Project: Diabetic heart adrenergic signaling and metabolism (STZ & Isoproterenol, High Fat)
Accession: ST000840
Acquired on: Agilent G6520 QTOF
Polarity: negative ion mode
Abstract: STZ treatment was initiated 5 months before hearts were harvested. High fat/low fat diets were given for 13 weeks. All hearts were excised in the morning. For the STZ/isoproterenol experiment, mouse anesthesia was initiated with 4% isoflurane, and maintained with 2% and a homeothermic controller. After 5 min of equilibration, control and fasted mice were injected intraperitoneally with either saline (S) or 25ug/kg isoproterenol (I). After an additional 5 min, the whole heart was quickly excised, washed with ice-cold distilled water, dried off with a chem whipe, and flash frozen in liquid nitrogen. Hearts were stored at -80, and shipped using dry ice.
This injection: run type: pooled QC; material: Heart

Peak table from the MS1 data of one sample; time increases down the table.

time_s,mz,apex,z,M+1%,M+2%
422,240.009,9.6e2,-,-,-
422,822.519,9.1e2,-,-,-
423,240.012,1.1e3,-,-,-
423,146.017,8.6e2,-,-,-
425,175.085,1.8e3,-,-,-
426,841.529,1.4e3,-,-,-
427,441.115,3.8e3,-,-,-
427,857.506,9.2e2,1,64,-
427,766.519,9.2e2,-,-,-
428,238.014,2.4e3,-,-,-
428,329.227,1.8e3,-,-,-
428,678.229,1.7e3,-,-,-
428,846.527,1.1e3,-,-,-
429,679.225,2.0e3,1,35,-
429,800.534,1.2e3,-,-,-
429,325.019,9.8e2,-,-,-
430,641.248,2.2e3,-,-,-
430,248.962,9.7e2,-,-,-
430,284.254,8.8e2,-,-,-
431,356.205,3.5e3,-,-,-
431,392.181,1.2e3,-,-,-
433,635.187,1.2e3,-,-,-
433,289.045,1.2e3,-,-,-
434,677.224,4.5e3,-,-,-
434,181.060,3.2e3,-,-,-
434,800.521,1.1e3,-,-,-
434,804.530,9.9e2,-,-,-
436,657.254,2.0e3,1,42,43
436,857.503,1.3e3,-,-,-
436,821.515,1.2e3,-,-,-
437,159.094,4.8e3,-,-,-
437,258.908,9.7e2,-,-,-
438,139.977,2.5e3,-,-,-
438,202.039,2.4e3,-,-,-
438,777.519,1.0e3,-,-,-
441,211.069,1.7e3,-,-,-
441,196.064,1.0e3,-,-,-
442,855.557,9.8e2,-,-,-
443,803.501,8.4e2,-,-,-
444,965.968,1.5e3,1,28,-
445,765.507,1.2e3,-,-,-
445,791.527,1.2e3,-,-,-
446,329.225,1.4e3,-,-,-
446,484.103,9.5e2,-,-,-
447,157.079,1.4e3,-,-,-
447,242.067,1.1e3,-,-,-
448,329.230,1.5e3,-,-,-
448,407.143,1.1e3,-,-,-
449,774.501,2.0e3,-,-,-
449,443.114,1.8e3,-,-,-
449,247.030,9.3e2,-,-,-
449,617.251,8.8e2,-,-,-
451,173.086,2.0e3,-,-,-
451,479.157,9.6e2,1,46,-
452,537.488,3.8e3,-,-,-
452,256.221,2.0e3,-,-,-
452,857.494,1.9e3,1,62,24
452,822.444,8.5e2,1,54,-
454,773.500,3.7e3,-,-,-
454,442.118,1.5e3,-,-,-
454,258.907,1.1e3,-,-,-
454,465.134,9.2e2,-,-,-
455,374.160,1.1e3,-,-,-
455,479.160,9.4e2,1,47,-
456,309.207,1.0e3,-,-,-
456,482.103,9.8e2,-,-,-
456,739.485,9.3e2,-,-,-
457,154.938,1.5e3,-,-,-
457,779.478,1.2e3,-,-,-
457,778.519,9.4e2,-,-,-
458,247.033,1.3e3,-,-,-
459,173.096,2.0e3,-,-,-
459,820.487,1.6e3,-,-,-
459,176.035,1.5e3,-,-,-
460,165.044,2.0e3,-,-,-
461,596.504,4.0e3,-,-,-
461,451.237,8.5e2,-,-,-
462,120.034,1.5e3,-,-,-
462,134.053,1.5e3,-,-,-
462,878.554,9.4e2,1,60,-
462,258.910,8.9e2,-,-,-
462,142.044,8.5e2,-,-,-
463,483.099,3.6e3,1,21,-
463,571.268,3.0e3,1,31,-
463,862.539,8.7e2,-,-,-
464,171.095,2.2e3,-,-,-
464,164.027,9.8e2,-,-,-
464,780.491,8.5e2,-,-,-
465,479.155,9.4e2,-,-,-
465,451.233,8.4e2,-,-,-
466,115.069,4.6e3,-,-,-
466,597.506,1.7e3,-,-,-
466,407.205,1.0e3,-,-,-
466,136.001,9.5e2,-,-,-
467,149.052,3.3e3,-,-,-
467,172.090,1.6e3,-,-,-
467,309.210,1.0e3,-,-,-
467,284.255,9.2e2,-,-,-
468,538.491,8.7e2,-,-,-
468,863.533,8.6e2,-,-,-
469,327.218,2.4e3,-,-,-
469,130.056,1.7e3,-,-,-
469,227.189,1.1e3,-,-,-
470,820.485,1.5e3,-,-,-
470,135.024,1.1e3,-,-,-
470,248.961,9.8e2,-,-,-
472,232.991,1.0e3,-,-,-
472,793.518,9.4e2,-,-,-
473,896.563,2.4e3,-,-,-
473,256.224,1.8e3,-,-,-
473,154.938,1.6e3,-,-,-
473,157.077,1.2e3,-,-,-
473,926.494,1.0e3,1,44,-
474,271.086,1.2e3,-,-,-
474,157.112,1.2e3,-,-,-
475,845.533,1.4e3,-,-,-
476,172.948,2.0e3,-,-,-
476,600.214,1.3e3,-,-,-
476,928.498,8.4e2,-,-,-
477,599.211,2.0e3,-,-,-
477,363.185,1.2e3,1,27,-
478,171.094,2.5e3,-,-,-
478,211.069,1.9e3,-,-,-
478,407.142,1.1e3,-,-,-
478,289.046,1.1e3,-,-,-
478,775.503,8.3e2,-,-,-
479,514.264,4.7e3,1,35,-
479,779.466,1.6e3,-,-,-
479,130.051,1.3e3,-,-,-
480,145.080,1.1e3,-,-,-
480,821.452,8.9e2,-,-,-
481,329.228,1.4e3,-,-,-
481,833.551,1.3e3,-,-,-
481,539.119,1.1e3,-,-,-
481,846.482,9.8e2,-,-,-
481,830.526,8.9e2,-,-,-
482,343.161,2.4e3,1,24,-
482,622.518,1.0e3,-,-,-
483,147.040,1.6e3,-,-,-
483,857.503,9.0e2,-,-,-
483,890.511,8.5e2,-,-,-
485,237.080,3.4e3,-,-,-
485,832.548,2.0e3,-,-,-
485,116.956,1.4e3,-,-,-
485,807.964,1.4e3,-,-,-
485,122.960,1.3e3,-,-,-
485,165.043,1.2e3,-,-,-
486,208.060,1.1e3,-,-,-
487,329.224,2.3e3,1,26,-
487,319.160,1.4e3,-,-,-
488,182.038,2.5e3,-,-,-
488,285.088,2.1e3,-,-,-
489,562.497,2.4e3,-,-,-
489,842.549,1.4e3,1,67,-
489,1015.525,1.1e3,-,-,-
489,120.031,8.6e2,-,-,-
491,211.121,2.0e3,-,-,-
491,959.943,1.3e3,-,-,-
491,477.937,9.8e2,-,-,-
491,833.555,9.0e2,-,-,-
491,622.936,8.8e2,-,-,-
492,711.962,2.3e3,1,24,-
492,475.939,2.0e3,-,-,-
492,330.949,1.6e3,-,-,-
492,277.204,1.1e3,-,-,-
492,184.088,9.0e2,-,-,-
492,909.485,9.0e2,1,75,-
493,328.948,3.3e3,-,-,-
493,580.948,1.9e3,-,-,-
493,236.083,1.2e3,-,-,-
493,635.185,1.1e3,-,-,-
494,419.979,2.6e3,-,-,-
494,563.502,1.0e3,-,-,-
495,180.027,2.1e3,-,-,-
495,310.981,1.3e3,-,-,-
495,858.961,1.0e3,-,-,-
495,236.081,9.7e2,-,-,-
495,157.111,8.6e2,-,-,-
496,836.979,1.8e3,1,27,-
496,433.957,1.7e3,-,-,-
496,816.995,1.6e3,1,33,-
496,1104.560,1.5e3,1,60,49
496,288.963,1.2e3,-,-,-
496,961.991,1.2e3,-,-,-
496,1087.002,1.1e3,-,-,-
496,401.932,8.8e2,-,-,-
497,558.968,2.3e3,-,-,-
497,628.521,1.5e3,-,-,-
497,408.134,1.1e3,-,-,-
497,184.086,9.0e2,-,-,-
498,598.476,3.8e3,1,49,47
498,410.112,1.8e3,-,-,-
498,689.986,1.7e3,-,-,-
498,830.971,1.1e3,-,-,-
499,814.997,4.7e3,1,25,-
499,940.009,2.6e3,-,-,-
499,275.137,1.6e3,-,-,-
499,391.270,1.4e3,-,-,-
499,292.973,1.1e3,-,-,-
499,1067.016,1.0e3,-,-,-
499,330.954,9.0e2,-,-,-
500,135.036,1.1e3,-,-,-
500,907.533,1.1e3,-,-,-
500,942.008,9.9e2,1,38,-
500,146.017,9.5e2,-,-,-
500,390.155,8.8e2,-,-,-
501,629.155,1.3e3,-,-,-
502,881.495,2.9e3,1,61,-
502,808.989,1.7e3,1,25,-
502,934.003,9.2e2,-,-,-
502,592.544,8.6e2,-,-,-
503,536.987,3.1e3,1,19,39
504,423.079,2.8e3,-,-,-
504,202.098,1.9e3,-,-,-
504,273.990,8.7e2,-,-,-
505,192.055,1.7e3,-,-,-
505,329.221,1.6e3,-,-,-
506,341.073,1.4e3,-,-,-
506,1190.043,1.3e3,-,-,-
508,787.010,1.8e3,1,30,-
508,108.006,8.7e2,-,-,-
509,231.113,1.6e3,-,-,-
509,711.928,8.6e2,-,-,-
510,912.021,1.6e3,1,35,49
510,1121.983,8.8e2,-,-,-
511,937.975,1.0e3,-,-,-
512,789.006,1.1e3,1,62,-
512,1137.554,1.0e3,-,-,-
512,1047.009,9.6e2,-,-,-
513,1023.985,4.6e3,-,-,-
514,210.034,2.8e3,-,-,-
514,913.508,2.5e3,-,-,-
515,1063.086,2.1e3,-,-,-
515,960.573,1.8e3,1,28,-
516,1025.027,1.7e3,-,-,-
516,670.002,1.2e3,-,-,-
517,136.884,1.1e3,-,-,-
517,629.161,9.0e2,-,-,-
518,1082.579,2.9e3,-,-,-
518,999.889,1.3e3,-,-,-
518,514.264,1.2e3,-,-,-
518,273.990,1.0e3,-,-,-
519,228.150,2.7e3,-,-,-
519,127.998,1.5e3,-,-,-
519,1150.067,1.2e3,-,-,-
519,483.100,9.3e2,-,-,-
519,806.203,8.7e2,-,-,-
520,1001.887,1.4e3,-,-,-
521,1198.088,3.5e3,1,101,-
521,172.088,1.9e3,-,-,-
522,1061.584,4.8e3,-,-,-
522,1137.079,2.3e3,-,-,-
522,1074.573,1.3e3,-,-,-
522,1064.578,1.1e3,-,-,-
522,130.078,9.4e2,-,-,-
523,1073.075,1.1e3,-,-,-
523,158.074,1.1e3,-,-,-
524,1062.084,3.0e3,2,173,-
524,1024.055,1.7e3,-,-,-
525,1072.576,2.1e3,1,101,-
525,1189.594,1.8e3,1,36,-
525,1137.569,1.5e3,-,-,-
526,753.049,4.5e3,1,25,11
526,1188.095,4.2e3,2,112,-
526,1124.590,4.0e3,1,112,53
526,128.021,2.3e3,-,-,-
527,1135.081,4.1e3,1,95,-
527,1063.083,3.2e3,2,78,-
527,503.028,2.6e3,-,-,-
528,1074.075,1.2e3,-,-,-
529,1045.990,2.8e3,-,-,-
530,1022.060,4.5e3,-,-,-
531,1135.582,2.6e3,2,147,-
531,1083.580,2.2e3,-,-,-
531,1025.053,1.5e3,-,-,-
531,1138.078,8.4e2,2,79,-
531,1121.991,8.4e2,-,-,-
532,647.026,3.2e3,-,-,-
533,252.010,1.5e3,-,-,-
533,220.054,9.8e2,-,-,-
533,256.226,8.7e2,-,-,-
534,914.513,1.6e3,-,-,-
534,649.025,9.6e2,-,-,-
534,936.574,9.3e2,-,-,-
534,64.966,9.1e2,-,-,-
535,1149.068,1.7e3,-,-,-
535,167.035,1.6e3,-,-,-
535,525.008,1.5e3,-,-,-
535,395.086,1.3e3,-,-,-
535,1146.572,1.1e3,1,95,51
536,1084.577,1.4e3,1,44,-
537,648.022,4.3e3,-,-,-
537,217.098,9.2e2,-,-,-
537,461.185,9.0e2,-,-,-
537,124.625,8.7e2,-,-,-
538,461.193,9.9e2,-,-,-
539,237.081,2.2e3,-,-,-
539,1047.011,1.3e3,-,-,-
539,148.038,8.6e2,-,-,-
540,887.493,3.9e3,1,62,26
540,206.000,3.5e3,-,-,-
540,168.010,1.8e3,-,-,-
540,748.484,9.8e2,-,-,-
541,397.999,1.7e3,-,-,-
541,273.991,1.4e3,-,-,-
541,554.122,8.7e2,-,-,-
541,934.001,8.4e2,-,-,-
541,177.029,8.4e2,-,-,-
542,173.109,2.9e3,-,-,-
542,808.989,1.8e3,-,-,-
542,397.005,1.1e3,-,-,-
542,134.053,9.5e2,-,-,-
543,933.569,8.7e2,-,-,-
543,375.030,8.4e2,-,-,-
544,312.997,1.1e3,-,-,-
545,1190.034,3.7e3,1,35,46
545,74.020,1.1e3,-,-,-
545,629.154,1.0e3,-,-,-
545,546.986,9.1e2,-,-,-
546,1086.999,4.8e3,1,28,49
546,163.991,4.1e3,-,-,-
546,942.006,2.9e3,1,26,-
546,310.983,2.2e3,-,-,-
546,285.092,1.1e3,-,-,-
547,292.973,2.4e3,-,-,-
547,558.969,1.9e3,-,-,-
547,457.976,1.8e3,-,-,-
547,1104.561,1.6e3,1,73,40
547,117.048,1.2e3,-,-,-
548,1108.983,3.2e3,1,34,48
548,433.958,1.4e3,-,-,-
548,830.969,1.2e3,-,-,-
548,759.491,9.8e2,1,58,-
548,420.980,9.0e2,-,-,-
549,821.506,2.9e3,-,-,-
549,1130.966,2.5e3,1,29,48
549,580.949,2.3e3,-,-,-
549,143.966,9.9e2,-,-,-
549,852.952,8.9e2,-,-,-
550,1005.954,3.9e3,1,24,45
550,733.021,3.7e3,1,29,29
550,1152.946,2.0e3,1,33,48
550,214.134,1.7e3,-,-,-
550,880.013,1.7e3,-,-,-
550,885.511,1.5e3,-,-,-
550,727.942,1.4e3,-,-,-
550,874.933,9.7e2,-,-,-
551,769.929,2.6e3,-,-,-
551,145.981,1.6e3,-,-,-
551,376.952,1.4e3,-,-,-
551,918.916,1.2e3,-,-,-
551,256.223,9.7e2,-,-,-
551,1027.012,8.8e2,-,-,-
552,622.934,4.0e3,1,17,50
552,461.021,3.2e3,-,-,-
552,477.940,2.7e3,-,-,-
552,468.066,1.8e3,-,-,-
552,916.918,1.8e3,-,-,-
552,822.507,1.6e3,1,43,-
552,158.073,1.3e3,-,-,-
552,909.490,1.1e3,1,74,-
552,680.896,1.1e3,-,-,-
552,630.519,1.0e3,-,-,-
552,180.014,9.0e2,-,-,-
553,328.949,4.6e3,-,-,-
553,643.987,3.9e3,1,21,-
553,598.475,2.9e3,-,-,-
553,790.979,2.7e3,-,-,-
553,754.076,2.5e3,1,32,33
553,937.975,1.8e3,-,-,-
553,771.922,1.7e3,-,-,-
553,901.068,1.4e3,-,-,-
553,386.906,1.3e3,-,-,-
553,1063.914,1.1e3,-,-,-
553,308.024,1.1e3,-,-,-
554,629.064,1.7e3,-,-,-
554,286.089,1.5e3,-,-,-
554,701.946,1.5e3,-,-,-
554,263.015,1.1e3,-,-,-
554,360.223,9.4e2,-,-,-
554,229.960,9.2e2,-,-,-
554,285.088,8.9e2,-,-,-
554,850.932,8.8e2,-,-,-
554,269.953,8.6e2,-,-,-
554,682.890,8.6e2,-,-,-
554,1084.965,8.5e2,-,-,-
554,179.017,8.5e2,-,-,-
555,533.898,1.6e3,-,-,-
555,701.941,1.3e3,-,-,-
555,703.942,1.2e3,-,-,-
555,922.123,1.0e3,-,-,-
555,469.079,1.0e3,-,-,-
555,848.934,9.3e2,-,-,-
555,574.468,9.2e2,-,-,-
556,321.071,3.5e3,-,-,-
556,775.130,2.5e3,-,-,-
556,812.033,2.0e3,1,32,54
556,608.082,1.6e3,-,-,-
556,535.894,1.3e3,-,-,-
556,909.481,1.2e3,-,-,-
